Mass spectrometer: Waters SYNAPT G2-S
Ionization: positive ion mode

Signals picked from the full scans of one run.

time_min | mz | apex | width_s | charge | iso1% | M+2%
3.31 | 269.018 | 5.3e2 | 33 | - | - | -
3.31 | 366.407 | 4.6e2 | 13 | - | - | -
3.31 | 209.150 | 3.6e2 | 24 | - | - | -
3.31 | 327.376 | 3.1e2 | 12 | - | - | -
3.31 | 489.311 | 2.8e2 | 20 | - | - | -
3.31 | 286.307 | 2.8e2 | 16 | - | - | -
3.31 | 838.186 | 2.6e2 | 8 | - | - | -
3.31 | 221.080 | 2.5e2 | 14 | - | - | -
3.33 | 413.260 | 2.8e2 | 43 | - | - | -
3.33 | 287.088 | 2.7e2 | 31 | - | - | -
3.33 | 350.107 | 2.4e2 | 20 | - | - | -
3.33 | 172.093 | 2.3e2 | 40 | - | - | -
3.35 | 665.573 | 3.8e2 | 26 | - | - | -
3.35 | 332.350 | 3.0e2 | 19 | - | - | -
3.36 | 391.204 | 3.3e2 | 27 | - | - | -
3.36 | 786.218 | 3.1e2 | 23 | - | - | -
3.36 | 787.226 | 2.8e2 | 28 | - | - | -
3.36 | 653.351 | 2.6e2 | 20 | - | - | -
3.36 | 209.153 | 2.3e2 | 5 | - | - | -
3.36 | 638.296 | 2.2e2 | 22 | - | - | -
3.38 | 424.197 | 4.6e2 | 10 | - | - | -
3.38 | 169.964 | 2.9e2 | 24 | - | - | -
3.38 | 178.131 | 2.7e2 | 15 | - | - | -
3.38 | 285.214 | 2.7e2 | 8 | - | - | -
3.38 | 403.406 | 2.7e2 | 13 | - | - | -
3.38 | 376.926 | 2.4e2 | 10 | - | - | -
3.40 | 258.276 | 5.4e2 | 63 | - | - | -
3.40 | 312.359 | 3.4e2 | 40 | - | - | -
3.40 | 174.088 | 2.5e2 | 12 | - | - | -
3.40 | 368.415 | 2.2e2 | 10 | - | - | -
3.41 | 226.104 | 4.5e2 | 20 | - | - | -
3.41 | 310.163 | 3.8e2 | 16 | - | - | -
3.41 | 616.401 | 3.5e2 | 10 | - | - | -
3.41 | 374.373 | 2.9e2 | 16 | - | - | -
3.41 | 289.066 | 2.7e2 | 12 | - | - | -
3.43 | 837.234 | 5.6e2 | 10 | - | - | -
3.43 | 430.435 | 2.9e2 | 16 | - | - | -
3.43 | 332.183 | 2.6e2 | 24 | - | - | -
3.43 | 359.234 | 2.5e2 | 14 | - | - | -
3.45 | 538.151 | 3.0e2 | 9 | - | - | -
